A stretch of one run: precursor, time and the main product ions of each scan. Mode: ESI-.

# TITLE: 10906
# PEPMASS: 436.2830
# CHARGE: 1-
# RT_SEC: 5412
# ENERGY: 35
m/e	norm. int. [%]
139.9554	8
196.0603	100
217.9600	4
239.2996	18
375.4038	61
376.3581	9
391.2870	8
393.4320	8
397.2745	4
400.2290	5
417.4659	19
419.2552	6

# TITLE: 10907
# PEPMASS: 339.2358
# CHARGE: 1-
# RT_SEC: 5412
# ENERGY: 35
m/e	norm. int. [%]
183.0947	57
184.0417	9
197.0947	7
271.2815	9
321.2614	100
323.3281	38

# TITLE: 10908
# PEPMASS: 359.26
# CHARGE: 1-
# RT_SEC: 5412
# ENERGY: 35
m/e	norm. int. [%]
341.3270	100

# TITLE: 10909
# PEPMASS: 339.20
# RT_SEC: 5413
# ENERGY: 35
m/e	norm. int. [%]
170.1339	5
182.9430	62
183.8817	7
197.0135	5
245.1692	4
267.1547	5
271.2695	10
295.2122	5
321.2651	100
323.3516	33

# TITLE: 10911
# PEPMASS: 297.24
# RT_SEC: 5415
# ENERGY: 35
m/e	norm. int. [%]
169.1341	17
171.0528	9
183.0362	31
197.1349	10
253.2096	29
279.2499	100

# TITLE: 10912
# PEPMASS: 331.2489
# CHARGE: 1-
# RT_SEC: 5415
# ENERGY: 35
m/e	norm. int. [%]
155.0563	26
203.0844	10
204.1523	13
229.1237	10
235.1553	17
237.2442	10
269.0386	48
275.0199	9
284.2926	10
285.2586	8
287.2977	48
295.2754	86
311.1069	11
312.8183	100

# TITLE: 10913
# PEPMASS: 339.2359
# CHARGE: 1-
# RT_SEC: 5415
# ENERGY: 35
m/e	norm. int. [%]
183.0215	53
184.0420	9
271.3133	5
295.2942	12
321.2347	100
323.3603	28

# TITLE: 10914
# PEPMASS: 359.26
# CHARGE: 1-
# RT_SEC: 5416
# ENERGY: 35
m/e	norm. int. [%]
341.3268	100
343.3414	6

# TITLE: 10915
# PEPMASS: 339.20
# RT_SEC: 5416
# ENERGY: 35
m/e	norm. int. [%]
182.9710	47
184.0595	11
295.2264	7
321.3385	100
323.3999	22

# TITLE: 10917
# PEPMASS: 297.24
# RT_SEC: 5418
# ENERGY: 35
m/e	norm. int. [%]
169.1256	12
171.1201	8
183.0224	34
185.1312	5
197.0567	6
227.2209	6
261.9798	4
279.2698	100

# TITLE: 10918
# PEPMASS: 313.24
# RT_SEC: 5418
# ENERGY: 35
m/e	norm. int. [%]
185.1183	16
213.2212	7
253.2346	60
255.3231	5
267.2481	15
269.1396	24
282.0867	5
295.2316	100
297.2101	17

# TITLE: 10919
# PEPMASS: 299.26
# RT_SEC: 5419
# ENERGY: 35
m/e	norm. int. [%]
170.0421	8
171.1668	8
183.0966	9
199.1871	9
227.0551	13
237.1449	41
253.2927	44
255.2982	44
263.1545	6
263.9491	6
280.3271	31
281.2403	100
282.1221	8
283.2378	32

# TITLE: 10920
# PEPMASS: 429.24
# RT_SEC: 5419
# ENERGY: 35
m/e	norm. int. [%]
349.3157	100
411.2099	6

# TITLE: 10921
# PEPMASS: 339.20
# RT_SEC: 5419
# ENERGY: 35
m/e	norm. int. [%]
169.8845	5
183.0142	53
183.9530	12
197.0187	6
239.1304	6
245.2920	7
271.2673	5
295.1776	8
321.3668	100
323.3297	38

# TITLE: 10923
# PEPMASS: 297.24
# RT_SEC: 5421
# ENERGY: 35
m/e	norm. int. [%]
169.1720	13
183.0112	37
185.0355	9
197.1331	16
261.8838	11
279.2343	100
280.1331	4

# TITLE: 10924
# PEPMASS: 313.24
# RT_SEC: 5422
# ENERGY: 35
m/e	norm. int. [%]
115.1132	6
185.1550	11
213.2486	9
224.9426	5
253.2743	78
257.0628	6
267.0670	16
277.2806	4
295.2167	100
297.3548	8

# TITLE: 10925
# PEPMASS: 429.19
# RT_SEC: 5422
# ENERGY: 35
m/e	norm. int. [%]
349.3133	100

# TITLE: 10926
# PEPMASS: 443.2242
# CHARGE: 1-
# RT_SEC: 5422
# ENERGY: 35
m/e	norm. int. [%]
154.9080	17
229.2320	18
292.7721	24
337.2661	21
339.3748	32
353.2805	59
374.0940	18
381.3007	30
397.4897	39
399.1182	31
399.7336	27
407.2668	100
425.2111	92
426.2025	23

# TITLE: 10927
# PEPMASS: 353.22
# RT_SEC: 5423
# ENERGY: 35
m/e	norm. int. [%]
182.8410	5
259.2655	17
291.3442	5
309.2291	10
335.3254	100
336.8729	5

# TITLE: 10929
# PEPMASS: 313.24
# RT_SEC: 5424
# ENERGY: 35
m/e	norm. int. [%]
115.0118	6
183.1844	10
185.0197	21
213.2586	12
229.0931	5
253.2553	83
256.1949	6
267.2228	6
269.2475	46
277.0838	13
285.2146	7
295.1546	100
295.9140	5
297.2743	10

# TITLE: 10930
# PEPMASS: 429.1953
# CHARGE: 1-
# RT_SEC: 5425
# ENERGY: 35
m/e	norm. int. [%]
349.3502	100

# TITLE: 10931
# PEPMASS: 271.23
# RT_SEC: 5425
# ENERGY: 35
m/e	norm. int. [%]
156.0558	4
209.1609	7
211.1910	8
227.0384	19
235.1857	15
253.1541	100
255.2278	9

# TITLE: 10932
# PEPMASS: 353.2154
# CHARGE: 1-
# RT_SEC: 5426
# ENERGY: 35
m/e	norm. int. [%]
257.2975	6
259.2880	12
309.3517	6
335.2801	100
337.1783	27

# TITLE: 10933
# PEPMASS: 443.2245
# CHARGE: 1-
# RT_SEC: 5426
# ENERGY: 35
m/e	norm. int. [%]
277.2809	18
293.2807	29
353.2105	49
359.1511	14
374.9420	22
387.4485	100
389.4758	21
396.4166	18
397.3758	25
399.4763	46
406.3002	22
407.3622	28
415.3008	18
425.3924	37

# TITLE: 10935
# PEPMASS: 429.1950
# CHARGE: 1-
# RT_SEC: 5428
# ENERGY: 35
m/e	norm. int. [%]
349.3017	100

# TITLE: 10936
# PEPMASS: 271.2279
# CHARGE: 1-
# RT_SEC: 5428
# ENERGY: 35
m/e	norm. int. [%]
185.1529	5
209.1508	8
211.1979	5
225.2334	40
227.0746	22
227.9971	6
234.9610	6
253.2377	100
255.1505	11

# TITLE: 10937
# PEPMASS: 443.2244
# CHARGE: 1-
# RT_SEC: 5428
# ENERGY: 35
m/e	norm. int. [%]
191.1783	18
243.1927	17
293.2257	15
326.2402	20
353.3438	84
355.1223	24
371.3652	20
388.6997	31
397.3182	29
399.0879	41
407.2792	29
412.2786	20
414.7269	20
425.3243	100

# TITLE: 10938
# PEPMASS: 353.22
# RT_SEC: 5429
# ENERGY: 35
m/e	norm. int. [%]
182.9582	4
259.1703	6
277.3477	6
309.2800	7
335.2669	100
337.3051	30

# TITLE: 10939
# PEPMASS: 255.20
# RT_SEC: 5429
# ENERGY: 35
m/e	norm. int. [%]
211.2269	100
237.1182	67

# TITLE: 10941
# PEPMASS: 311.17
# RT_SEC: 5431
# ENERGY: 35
m/e	norm. int. [%]
183.0162	100
183.9430	10
197.0743	19
198.0660	6
225.2259	4
239.0807	5
247.2878	6
267.2489	11
293.2448	31

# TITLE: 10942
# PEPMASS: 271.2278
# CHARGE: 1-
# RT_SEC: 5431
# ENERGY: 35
m/e	norm. int. [%]
213.2121	6
227.1842	37
235.2311	7
243.0693	6
251.0936	9
253.2943	100
255.2740	9

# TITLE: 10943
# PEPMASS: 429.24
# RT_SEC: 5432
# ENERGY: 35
m/e	norm. int. [%]
349.3157	100

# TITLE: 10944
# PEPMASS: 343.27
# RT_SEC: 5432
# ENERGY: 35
m/e	norm. int. [%]
299.3241	8
311.1521	4
325.2801	100
326.1996	6

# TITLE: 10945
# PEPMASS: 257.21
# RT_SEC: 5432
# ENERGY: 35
m/e	norm. int. [%]
92.9466	5
169.0755	9
185.0107	9
195.0728	10
198.9850	7
201.2117	5
208.8865	7
211.1383	27
214.9821	13
220.9828	32
229.0898	6
239.0758	100
240.0760	10
241.0347	20

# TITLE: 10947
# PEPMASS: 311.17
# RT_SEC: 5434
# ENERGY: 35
m/e	norm. int. [%]
169.9689	7
182.9809	100
183.9824	15
197.0571	10
198.0035	4
211.9184	5
239.0638	5
247.1512	7
249.1565	36
251.0594	6
293.2349	40
295.3363	5

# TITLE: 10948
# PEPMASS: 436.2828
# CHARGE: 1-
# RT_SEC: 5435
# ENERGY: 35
m/e	norm. int. [%]
196.0803	100
261.8992	7
345.3885	4
375.4043	46
418.4588	10

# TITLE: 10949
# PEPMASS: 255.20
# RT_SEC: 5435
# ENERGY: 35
m/e	norm. int. [%]
211.2452	100
237.0941	83

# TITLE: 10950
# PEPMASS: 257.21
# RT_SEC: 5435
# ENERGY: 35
m/e	norm. int. [%]
108.9549	5
163.1212	4
185.1773	10
188.9071	6
195.2199	6
196.8407	10
199.0900	9
211.2395	57
213.1546	38
220.8697	20
239.2414	100
240.1459	16
241.1467	9

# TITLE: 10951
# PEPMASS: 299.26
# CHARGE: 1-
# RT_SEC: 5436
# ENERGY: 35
m/e	norm. int. [%]
184.9282	8
185.9097	6
227.0927	9
230.1161	6
239.1178	12
253.2343	43
254.2970	11
255.2329	24
261.8306	7
263.9026	14
280.2257	27
281.1581	100
283.3450	18
284.2630	6

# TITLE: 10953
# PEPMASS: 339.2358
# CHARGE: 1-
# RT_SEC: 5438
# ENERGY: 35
m/e	norm. int. [%]
183.0802	45
184.0794	15
197.0950	5
198.1548	6
225.1172	5
271.1061	7
295.3060	5
311.3434	4
321.2650	100
323.2801	39

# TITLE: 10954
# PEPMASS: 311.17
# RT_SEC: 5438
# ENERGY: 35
m/e	norm. int. [%]
182.9893	100
184.0251	20
197.1354	17
239.0514	6
249.2617	37
267.1878	10
293.2502	39

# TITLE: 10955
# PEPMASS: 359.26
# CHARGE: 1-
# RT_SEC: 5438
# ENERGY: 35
m/e	norm. int. [%]
341.3113	100
343.1906	6

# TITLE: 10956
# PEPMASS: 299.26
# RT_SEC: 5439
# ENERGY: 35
m/e	norm. int. [%]
185.1987	15
186.0430	14
199.0414	15
208.0932	14
214.2231	19
215.0739	20
237.2416	100
238.9777	31
241.0442	20
255.2442	78
261.8136	15
263.0707	51
263.7897	44
283.2169	98

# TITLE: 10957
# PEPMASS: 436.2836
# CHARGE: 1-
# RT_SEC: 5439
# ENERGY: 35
m/e	norm. int. [%]
140.0195	6
196.0947	100
239.2246	7
292.0273	5
354.3404	6
374.3595	4
375.3660	89
378.3655	6
390.0550	8
391.2384	14
393.0484	6
394.6528	6
416.6978	17
418.4650	9

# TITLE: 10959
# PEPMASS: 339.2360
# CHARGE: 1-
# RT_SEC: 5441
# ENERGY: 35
m/e	norm. int. [%]
170.0857	5
182.9371	53
184.0737	9
295.1417	10
321.2685	100
323.3336	36

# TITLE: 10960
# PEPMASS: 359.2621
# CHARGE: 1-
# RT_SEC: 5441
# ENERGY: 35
m/e	norm. int. [%]
341.3037	100
343.3357	6

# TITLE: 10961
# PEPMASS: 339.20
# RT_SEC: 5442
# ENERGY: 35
m/e	norm. int. [%]
183.0288	52
184.0150	11
197.0847	4
240.1418	4
275.2364	6
285.2519	4
295.2692	6
311.3218	5
321.2948	100
323.3784	46

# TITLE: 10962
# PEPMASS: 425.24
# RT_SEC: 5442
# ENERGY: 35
m/e	norm. int. [%]
133.0051	15
159.2014	16
170.8038	13
293.3005	14
303.9549	27
337.3185	30
340.2673	18
353.2149	40
365.2922	38
373.1460	14
381.3911	47
389.0722	12
407.2713	100
409.2049	19

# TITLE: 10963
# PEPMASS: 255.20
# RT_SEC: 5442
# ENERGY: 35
m/e	norm. int. [%]
211.1723	100
237.1588	68

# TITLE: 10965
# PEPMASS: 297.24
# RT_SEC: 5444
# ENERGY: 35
m/e	norm. int. [%]
171.0496	15
181.1071	5
182.9670	56
184.0555	9
185.1676	44
197.1366	7
225.1034	8
233.2411	10
237.0515	8
238.9742	9
251.1670	14
253.3172	84
261.8502	32
279.1933	100

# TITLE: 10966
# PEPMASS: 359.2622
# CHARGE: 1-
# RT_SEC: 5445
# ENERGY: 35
m/e	norm. int. [%]
341.2890	100
343.3094	4

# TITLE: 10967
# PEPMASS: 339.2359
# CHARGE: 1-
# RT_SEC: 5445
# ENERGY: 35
m/e	norm. int. [%]
183.0656	71
184.0480	7
197.1046	7
211.9859	6
227.1458	5
295.2621	11
311.2406	6
321.2563	100
323.3691	52

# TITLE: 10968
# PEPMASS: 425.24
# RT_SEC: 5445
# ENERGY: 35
m/e	norm. int. [%]
173.1261	7
231.0430	7
268.9292	14
310.3617	7
321.0380	8
327.1355	9
336.9743	8
339.9434	12
353.4211	37
363.1549	29
377.3688	13
379.2854	19
387.3510	6
407.3003	100

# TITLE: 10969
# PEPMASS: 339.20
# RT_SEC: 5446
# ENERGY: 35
m/e	norm. int. [%]
183.0762	57
197.0468	5
271.3212	10
295.3149	9
321.1757	100
323.2585	44

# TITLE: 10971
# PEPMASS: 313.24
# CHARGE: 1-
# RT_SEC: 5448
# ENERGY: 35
m/e	norm. int. [%]
138.9964	5
184.1114	5
185.1570	10
185.8890	10
199.9913	6
213.1753	14
251.2518	75
253.2234	36
267.2575	14
269.1340	25
277.1244	7
295.2115	100
297.1862	13
298.2134	5

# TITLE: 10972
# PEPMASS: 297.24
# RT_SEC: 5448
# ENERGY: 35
m/e	norm. int. [%]
155.1906	4
169.1015	6
171.1132	10
183.0424	46
184.0322	12
185.1739	32
197.0437	11
197.9545	4
251.2645	8
253.2336	67
261.8952	18
279.2475	100

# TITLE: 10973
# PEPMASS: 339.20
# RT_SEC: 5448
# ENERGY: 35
m/e	norm. int. [%]
169.9979	6
183.0601	70
183.9588	6
271.2607	9
295.2436	10
311.2052	4
321.2230	100
323.2922	31

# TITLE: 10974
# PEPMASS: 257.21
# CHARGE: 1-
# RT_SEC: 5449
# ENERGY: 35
m/e	norm. int. [%]
92.8754	9
137.1461	10
152.8930	10
163.1042	9
173.1090	10
189.0282	8
197.1840	11
198.8141	12
211.1785	39
213.2200	21
215.0083	11
221.0341	6
239.0931	100
241.2062	38

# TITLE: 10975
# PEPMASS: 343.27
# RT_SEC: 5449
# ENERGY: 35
m/e	norm. int. [%]
299.0782	8
311.3279	5
325.3443	100
327.3149	9

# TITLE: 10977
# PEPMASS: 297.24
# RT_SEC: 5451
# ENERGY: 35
m/e	norm. int. [%]
171.1287	15
182.9348	80
184.0772	7
185.0998	36
196.8791	7
197.9995	4
211.0235	8
225.2387	15
235.2508	5
238.9052	5
249.1316	5
254.9105	4
261.9695	18
279.3021	100

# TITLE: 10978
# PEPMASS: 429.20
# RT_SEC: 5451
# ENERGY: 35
m/e	norm. int. [%]
349.3048	100

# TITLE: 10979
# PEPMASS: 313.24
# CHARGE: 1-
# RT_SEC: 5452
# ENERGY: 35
m/e	norm. int. [%]
184.9365	10
197.2202	4
198.8944	5
213.1170	10
251.2919	77
253.2751	26
267.2235	17
269.2157	22
277.3333	5
295.2446	100
297.2992	12

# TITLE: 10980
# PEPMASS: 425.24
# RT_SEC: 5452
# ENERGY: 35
m/e	norm. int. [%]
222.0737	6
277.1378	7
301.3519	5
329.1937	7
352.0819	14
369.2836	10
381.2020	18
387.3847	8
388.9978	19
397.2112	10
405.1400	6
407.2810	100
411.3560	5

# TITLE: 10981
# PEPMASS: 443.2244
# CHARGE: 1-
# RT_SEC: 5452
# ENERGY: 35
m/e	norm. int. [%]
202.8589	15
237.2435	11
271.1628	13
293.0048	24
309.1041	15
321.8956	15
353.3711	43
359.3302	19
361.0984	15
387.2755	100
399.4035	16
406.3216	12
425.0656	67
426.0309	12

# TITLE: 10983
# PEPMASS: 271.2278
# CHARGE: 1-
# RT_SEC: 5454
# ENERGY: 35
m/e	norm. int. [%]
181.1829	4
209.1725	6
211.1946	7
225.2474	45
227.0731	24
235.2685	14
243.1344	6
253.1837	100

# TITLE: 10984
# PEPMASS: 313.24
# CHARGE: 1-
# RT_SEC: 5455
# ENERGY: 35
m/e	norm. int. [%]
157.0601	4
185.0177	31
197.0991	6
199.0881	5
213.1087	19
241.1363	7
251.2142	81
267.3348	21
269.2885	27
286.3494	5
295.1173	100
296.1702	5
297.2066	17

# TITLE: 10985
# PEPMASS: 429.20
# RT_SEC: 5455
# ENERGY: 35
m/e	norm. int. [%]
349.3779	100
410.9715	5

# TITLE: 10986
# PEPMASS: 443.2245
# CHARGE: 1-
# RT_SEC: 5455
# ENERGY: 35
m/e	norm. int. [%]
214.8817	11
293.0190	6
294.1784	12
295.3360	6
324.1716	7
353.2998	24
354.3793	15
387.3064	100
397.3678	20
399.3723	7
401.0264	8
407.3825	10
424.3317	13
425.4161	26

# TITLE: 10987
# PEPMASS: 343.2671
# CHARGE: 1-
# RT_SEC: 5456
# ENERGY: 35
m/e	norm. int. [%]
283.1616	5
311.2853	6
325.3016	100
326.3572	4

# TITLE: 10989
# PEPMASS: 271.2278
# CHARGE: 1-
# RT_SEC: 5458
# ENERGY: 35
m/e	norm. int. [%]
182.9492	6
197.0890	10
227.1522	16
235.1829	5
253.1673	100
255.0157	6

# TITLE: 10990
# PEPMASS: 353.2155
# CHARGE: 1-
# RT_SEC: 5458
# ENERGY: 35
m/e	norm. int. [%]
309.0649	6
311.3254	5
335.3141	100
337.3652	17

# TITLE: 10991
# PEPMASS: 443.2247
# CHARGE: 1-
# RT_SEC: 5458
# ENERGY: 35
m/e	norm. int. [%]
255.2525	17
293.0906	31
337.3739	14
339.4153	18
358.0047	14
359.2896	13
387.3470	100
388.9583	16
390.0302	15
397.2691	29
399.3608	21
406.3573	17
424.4688	18
425.3136	50

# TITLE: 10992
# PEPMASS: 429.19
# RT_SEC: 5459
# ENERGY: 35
m/e	norm. int. [%]
339.3379	4
341.2800	7
349.2714	100
365.3474	5
410.6919	7

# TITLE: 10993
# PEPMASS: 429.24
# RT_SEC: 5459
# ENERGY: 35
m/e	norm. int. [%]
341.3593	6
349.3671	100
350.3995	5
410.9683	6

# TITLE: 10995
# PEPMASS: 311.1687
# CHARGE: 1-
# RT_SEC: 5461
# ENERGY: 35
m/e	norm. int. [%]
182.9446	100
184.0231	15
196.9687	9
197.9956	9
247.1132	9
249.2296	17
267.2599	15
293.1876	36

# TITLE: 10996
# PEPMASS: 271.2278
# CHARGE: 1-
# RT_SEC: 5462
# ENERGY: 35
m/e	norm. int. [%]
197.0747	14
211.1902	8
225.2779	39
227.0010	19
235.2004	9
251.2112	8
253.1862	100
254.7595	11

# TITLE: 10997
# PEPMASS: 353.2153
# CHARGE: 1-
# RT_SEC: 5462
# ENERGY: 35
m/e	norm. int. [%]
241.1490	4
259.1959	10
317.2748	5
335.2892	100
337.3965	21

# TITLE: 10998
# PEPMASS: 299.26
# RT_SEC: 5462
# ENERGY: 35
m/e	norm. int. [%]
154.1086	4
171.0236	4
172.0032	4
185.0802	6
209.0138	6
237.2775	7
251.2285	4
253.2148	15
254.2207	6
263.0058	5
281.0262	100
283.1722	24
284.1381	8

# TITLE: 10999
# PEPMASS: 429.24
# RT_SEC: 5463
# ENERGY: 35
m/e	norm. int. [%]
339.2996	6
349.3721	100
411.2484	10

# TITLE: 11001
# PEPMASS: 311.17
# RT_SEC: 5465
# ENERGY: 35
m/e	norm. int. [%]
182.9633	100
183.9969	21
197.1054	10
247.0823	10
249.2191	25
251.1667	4
267.2234	12
293.1528	33

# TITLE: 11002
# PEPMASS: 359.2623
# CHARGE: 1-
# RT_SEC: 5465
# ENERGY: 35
m/e	norm. int. [%]
341.3259	100
343.2618	5

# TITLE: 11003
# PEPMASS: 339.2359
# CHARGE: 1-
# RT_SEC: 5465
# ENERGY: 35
m/e	norm. int. [%]
183.0236	70
183.9767	5
197.0021	5
271.2209	7
276.9289	5
295.2935	11
321.3258	100
322.1210	5
323.2686	47

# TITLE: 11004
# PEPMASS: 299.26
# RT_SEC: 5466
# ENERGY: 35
m/e	norm. int. [%]
153.0969	6
183.1427	5
205.0048	5
224.9147	11
237.1440	14
239.2059	8
253.2780	31
255.2994	31
261.9321	6
263.1001	15
263.8347	9
281.2617	100
283.1423	23
283.9149	10

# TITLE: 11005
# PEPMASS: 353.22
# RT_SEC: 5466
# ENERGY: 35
m/e	norm. int. [%]
259.1906	13
309.3751	7
335.3373	100
336.3135	8
337.3474	18

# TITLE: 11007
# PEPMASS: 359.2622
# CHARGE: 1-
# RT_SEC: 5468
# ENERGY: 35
m/e	norm. int. [%]
341.3137	100

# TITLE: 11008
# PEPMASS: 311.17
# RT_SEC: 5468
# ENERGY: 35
m/e	norm. int. [%]
169.9951	6
182.9717	100
184.0342	13
197.0982	11
198.0447	5
224.9669	4
247.2983	7
249.2975	26
253.0129	4
267.2792	11
293.1914	33

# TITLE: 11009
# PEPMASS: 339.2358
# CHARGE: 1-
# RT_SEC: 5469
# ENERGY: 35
m/e	norm. int. [%]
170.0242	6
182.9512	67
183.9302	13
197.0104	5
197.8954	5
239.0721	5
271.3318	15
295.2268	9
303.2775	4
321.3203	100
323.3749	45

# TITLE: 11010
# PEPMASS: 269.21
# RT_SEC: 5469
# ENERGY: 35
m/e	norm. int. [%]
80.9996	4
163.0983	6
181.1270	6
193.1142	4
195.2122	5
197.0606	8
209.2144	8
225.2456	79
227.1004	4
237.0073	5
251.2095	100
254.2379	6

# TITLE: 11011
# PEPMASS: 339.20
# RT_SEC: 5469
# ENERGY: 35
m/e	norm. int. [%]
169.9819	6
183.0720	55
184.0518	22
212.1986	4
321.2273	100
323.2502	43

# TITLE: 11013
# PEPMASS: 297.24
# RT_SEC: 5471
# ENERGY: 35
m/e	norm. int. [%]
169.0246	28
171.0165	36
183.0324	32
184.0419	7
185.0388	6
197.1182	4
253.2661	43
279.3498	100

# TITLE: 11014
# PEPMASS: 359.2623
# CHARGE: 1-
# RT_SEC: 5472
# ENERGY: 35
m/e	norm. int. [%]
341.3860	100
343.2846	5

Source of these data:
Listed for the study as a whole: food metagenome, blank sample
Instrument: LTQ-FT (Thermo Fisher Scientific)
Run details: food: Yogurt; organism: food metagenome
Data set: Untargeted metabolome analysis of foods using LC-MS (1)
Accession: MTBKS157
